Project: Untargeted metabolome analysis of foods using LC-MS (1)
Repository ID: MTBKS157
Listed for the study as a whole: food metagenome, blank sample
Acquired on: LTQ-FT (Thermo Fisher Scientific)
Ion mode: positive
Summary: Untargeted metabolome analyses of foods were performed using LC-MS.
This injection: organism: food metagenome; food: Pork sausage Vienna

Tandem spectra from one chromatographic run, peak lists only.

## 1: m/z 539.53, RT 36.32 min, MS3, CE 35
478.752|100  485.601|88  490.414|73  506.223|56  498.515|41  170.731|40  199.682|10

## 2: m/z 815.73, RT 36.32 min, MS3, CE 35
653.070|100  785.366|70  700.223|65  540.458|62  784.540|57  742.307|55  764.749|51  743.197|37  772.329|32  622.775|31  793.935|23  654.093|23  644.518|23  717.914|21

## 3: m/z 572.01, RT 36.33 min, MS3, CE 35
483.063|100  532.448|64  480.741|37  280.200|34  326.103|24  538.627|22  560.551|18  236.019|16  539.988|16  281.013|13  459.890|10  533.216|6  567.592|6

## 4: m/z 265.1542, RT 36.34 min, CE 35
165.985|100  247.104|9  219.117|9

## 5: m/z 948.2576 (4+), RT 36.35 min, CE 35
1077.223|100  1109.644|64  812.757|61  1976.688|41  1996.162|33  1957.849|32  1680.108|28  919.416|27  1949.592|22  1142.177|21  1981.200|15  856.587|15  928.783|13  832.357|12

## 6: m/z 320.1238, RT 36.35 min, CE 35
302.074|100  284.067|23  285.121|13  205.008|12  274.122|9  188.140|5  303.156|4

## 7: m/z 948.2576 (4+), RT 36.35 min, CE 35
1932.036|100  1077.089|97  1889.495|59  1109.599|41  1940.303|38  812.742|37  1141.781|25  1911.039|22  919.525|22  1994.029|18  561.466|13  1993.173|11  1913.438|10  1962.039|10

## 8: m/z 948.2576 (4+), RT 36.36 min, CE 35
1077.353|100  812.844|45  1109.508|27  919.565|23  1110.195|23  1142.029|22  1929.897|21  1911.326|15  1354.732|15  1994.561|15  1078.253|12  832.644|12  1989.380|11  856.772|10

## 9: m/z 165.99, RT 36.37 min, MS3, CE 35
119.963|100  148.881|11  147.807|2

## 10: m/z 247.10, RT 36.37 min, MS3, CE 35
219.044|100  72.082|16  159.457|16  229.210|3  136.026|3

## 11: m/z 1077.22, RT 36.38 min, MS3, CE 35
943.568|100  895.186|92  1045.264|90  1012.581|71  1025.685|33  979.165|25  993.698|24  1021.281|24  1053.454|19  1068.122|18  560.032|18  769.899|16  818.012|15  897.049|15

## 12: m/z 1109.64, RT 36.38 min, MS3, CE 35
1077.300|100  1044.785|81  1045.479|50  1094.358|39  983.289|28  1100.280|24  1012.495|20  905.445|18  1054.205|18  961.427|15  1071.448|14  991.800|13  1046.512|9  979.885|9

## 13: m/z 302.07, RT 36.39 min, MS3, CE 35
284.068|100  285.093|21  258.242|11  229.081|11  238.077|5  129.872|4  187.999|4  274.218|4  215.071|3  243.147|3  267.238|2  185.083|2

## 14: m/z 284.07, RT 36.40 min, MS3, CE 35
256.165|100  238.164|53  169.978|21  267.104|12  266.101|2  223.075|2

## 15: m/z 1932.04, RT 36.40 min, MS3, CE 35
1857.872|100  1920.784|66  1855.912|61  1893.631|31  1728.952|25  1868.153|23  1809.084|23  1912.758|22  1797.050|19  1876.171|17  1890.930|15  1881.183|15  1906.017|11  1908.625|10

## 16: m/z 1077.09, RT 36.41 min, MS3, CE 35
1012.404|100  1044.719|85  943.602|32  1036.203|31  993.382|28  969.594|24  895.246|23  905.552|19  898.853|18  1021.365|16  978.970|13  817.866|13  594.408|12  961.072|12

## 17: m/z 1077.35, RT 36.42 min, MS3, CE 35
1054.066|100  896.104|84  984.202|74  1045.239|68  898.728|65  995.825|63  1021.182|58  846.528|50  1036.104|50  637.044|49  1047.437|41  721.031|39  987.812|37  321.249|35

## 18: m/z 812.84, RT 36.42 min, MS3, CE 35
547.188|100  789.206|98  672.413|65  721.964|45  663.511|42  770.102|41  721.040|39  582.035|35  550.325|34  757.022|29  443.208|26  758.171|25  596.003|25  673.414|24

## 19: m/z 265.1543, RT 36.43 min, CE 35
166.083|100  219.125|10  247.100|9

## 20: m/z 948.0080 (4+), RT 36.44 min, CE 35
1975.354|100  1948.354|97  1077.459|81  1109.777|58  1902.000|57  812.764|46  1995.112|40  1979.211|31  919.534|25  1141.945|25  1993.625|23  1850.599|20  1354.925|19  1937.126|18

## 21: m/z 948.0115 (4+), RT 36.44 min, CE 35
1964.845|100  1077.109|56  1109.539|41  812.690|36  1865.610|23  919.642|17  1923.151|15  1983.404|15  1141.965|13  1987.090|13  1225.629|12  1901.660|12  1954.567|12  1077.892|11

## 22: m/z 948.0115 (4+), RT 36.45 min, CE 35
1077.355|100  1109.763|55  812.800|40  919.603|22  1141.940|20  1993.867|20  1354.732|12  1142.591|10  832.519|9  561.422|7  1174.331|7  1935.528|7  1355.706|6  1965.120|5

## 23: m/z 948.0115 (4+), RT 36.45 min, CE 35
1077.532|100  1109.728|35  812.899|35  1142.130|26  1980.954|24  919.771|21  1110.463|15  1802.415|14  1982.640|12  1978.938|11  832.495|10  1076.770|9  561.448|8  1955.159|8

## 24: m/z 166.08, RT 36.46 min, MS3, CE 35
120.034|100  149.087|8  148.117|2

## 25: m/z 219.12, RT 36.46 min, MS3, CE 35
120.080|100  122.782|9

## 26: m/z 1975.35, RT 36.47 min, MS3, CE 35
1966.149|100  1970.564|43  1933.711|24  1946.340|17  1954.628|12  1889.926|9  1797.746|7  1885.989|7  1883.330|6  1895.201|5  1865.565|5  1867.263|5  1949.874|4  1855.194|4

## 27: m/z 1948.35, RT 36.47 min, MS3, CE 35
1884.999|100  1861.821|91  1904.309|39  1790.495|27  1922.967|22  1873.623|18  1925.492|13  1912.539|10  1838.709|9  1859.139|8  1906.160|8  1850.310|8  1844.031|6  1942.243|6

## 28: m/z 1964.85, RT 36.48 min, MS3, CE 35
1926.948|100  1915.607|72  1772.920|67  1783.013|53  1948.428|44  1947.305|41  1871.958|28  1821.359|20  1812.729|17  1949.716|16  1950.472|16  1814.706|15  1903.759|12  1860.956|11

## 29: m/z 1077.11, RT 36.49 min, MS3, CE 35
895.278|100  1044.861|92  943.806|75  1012.630|47  961.329|44  1053.455|41  769.602|40  980.326|39  846.745|33  1021.329|31  1058.132|30  1039.994|30  1035.783|19  898.496|19

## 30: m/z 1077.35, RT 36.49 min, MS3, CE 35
979.196|100  944.347|90  1012.581|82  943.505|81  1045.425|71  1058.062|68  895.104|66  1003.345|61  1044.768|59  1021.779|49  446.320|44  895.781|41  1025.078|38  1020.680|36
